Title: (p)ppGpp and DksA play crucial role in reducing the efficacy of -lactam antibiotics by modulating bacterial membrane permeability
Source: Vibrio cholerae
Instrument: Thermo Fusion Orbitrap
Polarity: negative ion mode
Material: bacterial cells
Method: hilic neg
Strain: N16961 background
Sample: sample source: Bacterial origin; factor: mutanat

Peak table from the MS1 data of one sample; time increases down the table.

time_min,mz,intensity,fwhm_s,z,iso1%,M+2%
3.74,266.882,2.0e4,16,-,-,-
3.74,460.820,1.9e4,14,-,-,-
3.74,151.039,1.6e4,28,-,-,-
3.74,450.706,1.6e4,32,-,-,-
3.74,420.867,1.5e4,12,-,-,-
3.74,288.864,1.4e4,21,-,-,-
3.74,380.768,1.4e4,23,-,-,-
3.74,154.975,1.2e4,18,-,-,-
3.74,241.884,1.2e4,19,-,-,-
3.74,332.940,1.1e4,11,-,-,-
3.74,235.919,1.0e4,21,-,-,-
3.74,496.779,9.8e3,16,-,-,-
3.74,512.659,9.4e3,35,-,-,-
3.74,532.756,8.7e3,14,-,-,-
3.74,462.818,8.0e3,11,-,-,-
3.74,518.779,8.0e3,12,-,-,-
3.74,243.881,7.3e3,18,-,-,-
3.74,660.524,7.0e3,35,-,-,-
3.74,480.805,6.8e3,11,-,-,-
3.74,674.501,5.5e3,23,-,-,-
3.74,416.744,5.2e3,28,-,-,-
3.74,107.036,5.0e3,23,-,-,-
3.74,562.860,4.9e3,16,-,-,-
3.74,219.176,4.8e3,21,-,-,-
3.77,151.045,5.3e4,28,1,7,-
3.77,302.841,4.5e4,23,-,-,-
3.77,304.838,3.9e4,23,-,-,-
3.77,277.861,3.5e4,18,-,-,-
3.77,279.858,3.3e4,16,-,-,-
3.77,346.934,3.3e4,12,-,-,-
3.77,340.814,3.1e4,21,-,-,-
3.77,338.817,3.0e4,23,-,-,-
3.77,310.958,2.6e4,11,-,-,-
3.77,384.890,2.1e4,12,-,-,-
3.77,348.914,2.0e4,14,-,-,-
3.77,216.945,1.8e4,21,-,-,-
3.77,306.025,1.5e4,16,-,-,-
3.77,348.932,1.4e4,12,-,-,-
3.77,214.996,1.2e4,16,-,-,-
3.77,200.981,1.2e4,19,-,-,-
3.77,434.732,1.1e4,21,-,-,-
3.77,438.726,1.1e4,27,-,-,-
3.77,324.840,1.0e4,16,-,-,-
3.77,422.865,9.8e3,12,-,-,-
3.77,386.888,9.3e3,12,-,-,-
3.77,368.916,8.9e3,9,-,-,-
3.77,281.855,8.8e3,21,-,-,-
3.77,248.911,8.5e3,19,-,-,-
3.77,442.849,8.2e3,16,-,-,-
3.77,417.931,7.9e3,14,-,-,-
3.77,322.843,7.8e3,16,-,-,-
3.77,294.984,7.5e3,7,-,-,-
3.77,556.735,7.4e3,9,-,-,-
3.77,214.931,6.8e3,18,-,-,-
3.77,330.961,6.7e3,9,-,-,-
3.77,536.750,6.3e3,9,-,-,-
3.77,424.844,6.3e3,7,-,-,-
3.77,336.914,6.3e3,7,-,-,-
3.77,516.782,6.2e3,9,-,-,-
3.77,139.001,6.1e3,11,-,-,-
3.77,662.521,5.8e3,21,-,-,-
3.77,312.956,5.8e3,7,-,-,-
3.77,344.040,5.7e3,16,-,-,-
3.77,250.908,5.4e3,16,-,-,-
3.77,658.527,5.3e3,25,-,-,-
3.77,540.873,5.2e3,7,-,-,-
3.77,326.885,5.1e3,14,-,-,-
3.77,605.750,4.6e3,16,-,-,-
3.80,238.937,3.9e4,19,-,-,-
3.80,452.703,2.7e4,27,-,-,-
3.80,376.773,2.4e4,27,-,-,-
3.80,176.975,1.9e4,21,-,-,-
3.80,117.003,1.6e4,16,-,-,-
3.80,362.796,1.5e4,21,-,-,-
3.80,252.952,1.5e4,18,-,-,-
3.80,342.812,1.5e4,21,-,-,-
3.80,529.820,1.2e4,21,-,-,-
3.80,534.753,1.2e4,14,-,-,-
3.80,268.069,1.1e4,25,-,-,-
3.80,415.934,1.1e4,14,-,-,-
3.80,444.846,1.1e4,12,-,-,-
3.80,527.823,1.0e4,18,-,-,-
3.80,222.963,9.5e3,14,-,-,-
3.80,422.846,9.5e3,14,-,-,-
3.80,412.750,8.6e3,16,-,-,-
3.80,498.776,8.6e3,18,-,-,-
3.80,608.686,7.7e3,9,-,-,-
3.80,296.895,7.6e3,12,-,-,-
3.80,530.630,6.4e3,30,-,-,-
3.80,314.867,6.1e3,18,-,-,-
3.80,456.698,5.7e3,19,-,-,-
3.80,272.911,5.5e3,11,-,-,-
3.80,322.898,5.4e3,14,-,-,-
3.80,379.957,5.2e3,14,-,-,-
3.80,398.773,5.2e3,16,-,-,-
3.80,240.935,5.0e3,21,-,-,-
3.80,592.712,4.9e3,9,-,-,-
3.80,112.040,4.8e3,41,-,-,-
3.83,212.934,1.9e4,18,-,-,-
3.83,286.867,1.9e4,23,-,-,-
3.83,360.799,1.5e4,21,-,-,-
3.83,510.661,1.3e4,34,-,-,-
3.83,414.747,1.1e4,21,-,-,-
3.83,584.594,7.3e3,25,-,-,-
3.83,508.664,5.8e3,28,-,-,-
3.83,514.656,5.7e3,18,-,-,-
3.83,572.709,5.6e3,11,-,-,-
3.83,417.913,5.3e3,14,-,-,-
3.83,110.025,4.9e3,23,-,-,-
3.86,436.729,1.6e4,28,-,-,-
3.86,182.032,1.3e4,27,-,-,-
3.86,117.031,7.8e3,19,-,-,-
3.86,301.902,7.6e3,27,-,-,-
3.86,336.159,6.2e3,9,-,-,-
3.86,213.150,5.9e3,27,-,-,-
3.86,199.942,5.8e3,23,-,-,-
3.86,678.495,5.7e3,21,-,-,-
3.89,335.881,4.2e4,30,-,-,-
3.89,319.907,1.6e4,32,-,-,-
3.89,163.040,1.1e4,34,-,-,-
3.89,208.048,9.9e3,23,-,-,-
3.92,297.907,3.6e4,30,-,-,-
3.92,234.004,2.5e4,30,-,-,-
3.92,259.952,2.1e4,32,-,-,-
3.92,261.949,1.5e4,30,-,-,-
3.92,211.001,1.4e4,11,-,-,-
3.92,307.936,1.4e4,28,-,-,-
3.92,180.016,9.8e3,30,-,-,-
3.92,444.247,9.5e3,9,-,-,-
3.92,321.904,8.3e3,28,-,-,-
3.92,600.568,8.2e3,39,-,-,-
3.92,317.965,8.0e3,27,-,-,-
3.92,524.638,7.7e3,28,-,-,-
3.92,254.968,5.9e3,32,-,-,-
3.92,634.796,5.9e3,9,-,-,-
3.92,558.866,5.7e3,23,-,-,-
3.92,218.030,5.6e3,28,-,-,-
3.92,709.539,5.4e3,9,-,-,-
3.92,633.609,5.1e3,9,-,-,-
3.92,416.848,5.0e3,50,-,-,-
3.95,181.048,2.3e4,18,-,-,-
3.95,266.090,1.2e4,35,-,-,-
3.95,241.181,5.2e3,18,-,-,-
3.95,387.276,4.9e3,25,-,-,-
3.98,157.123,5.2e4,220,-,-,-
3.98,408.947,6.6e3,92,-,-,-
3.98,269.055,5.1e3,21,-,-,-
3.98,112.023,5.0e3,16,-,-,-
4.01,139.023,3.4e4,208,-,-,-
4.01,154.037,6.4e3,66,-,-,-
4.01,435.646,5.8e3,30,-,-,-
4.01,263.890,5.6e3,30,-,-,-
4.01,178.037,5.6e3,32,-,-,-
4.01,85.999,5.3e3,11,-,-,-
4.01,103.040,5.3e3,32,-,-,-
4.01,193.072,5.1e3,11,-,-,-
4.01,207.139,4.9e3,14,-,-,-
4.04,93.046,1.4e4,11,-,-,-
4.04,286.854,8.1e3,41,-,-,-
4.04,291.028,5.0e3,7,-,-,-
4.04,600.475,4.7e3,12,-,-,-
4.07,162.842,2.2e4,30,-,-,-
4.07,164.839,1.7e4,27,-,-,-
4.07,366.770,7.8e3,34,-,-,-
4.07,433.649,6.2e3,43,-,-,-
4.07,302.867,5.7e3,35,-,-,-
4.07,344.931,5.6e3,23,-,-,-
4.07,102.064,4.7e3,43,-,-,-
4.10,556.492,2.0e4,35,-,-,-
4.10,158.127,7.3e3,106,-,-,-
4.10,489.662,5.6e3,20,-,-,-
4.10,583.511,4.8e3,23,-,-,-
4.13,480.562,2.8e4,44,-,-,-
4.13,290.841,1.1e4,46,-,-,-
4.13,988.108,9.2e3,37,-,-,-
4.13,135.050,6.7e3,130,-,-,-
4.13,166.836,6.7e3,32,-,-,-
4.13,244.066,6.7e3,23,-,-,-
4.13,780.287,6.6e3,30,-,-,-
4.13,236.105,5.3e3,20,-,-,-
4.16,406.630,3.2e4,48,-,-,-
4.16,540.518,1.5e4,37,-,-,-
4.16,764.314,7.8e3,30,-,-,-
4.16,219.845,7.3e3,37,-,-,-
4.16,166.835,6.8e3,30,-,-,-
4.16,324.914,6.5e3,99,-,-,-
4.16,984.114,6.3e3,34,-,-,-
4.16,284.895,6.2e3,19,-,-,-
4.16,470.580,6.2e3,20,-,-,-
4.16,487.664,5.7e3,25,-,-,-
4.16,344.723,5.3e3,25,-,-,-
4.16,386.666,5.2e3,12,-,-,-
4.16,384.831,5.1e3,32,-,-,-
4.16,350.797,5.1e3,16,-,-,-
4.19,146.966,2.4e4,39,-,-,-
4.19,404.632,1.5e4,44,-,-,-
4.19,702.360,8.3e3,35,-,-,-
4.19,104.954,7.4e3,46,-,-,-
4.19,118.041,6.7e3,57,-,-,-
4.19,598.477,6.4e3,23,-,-,-
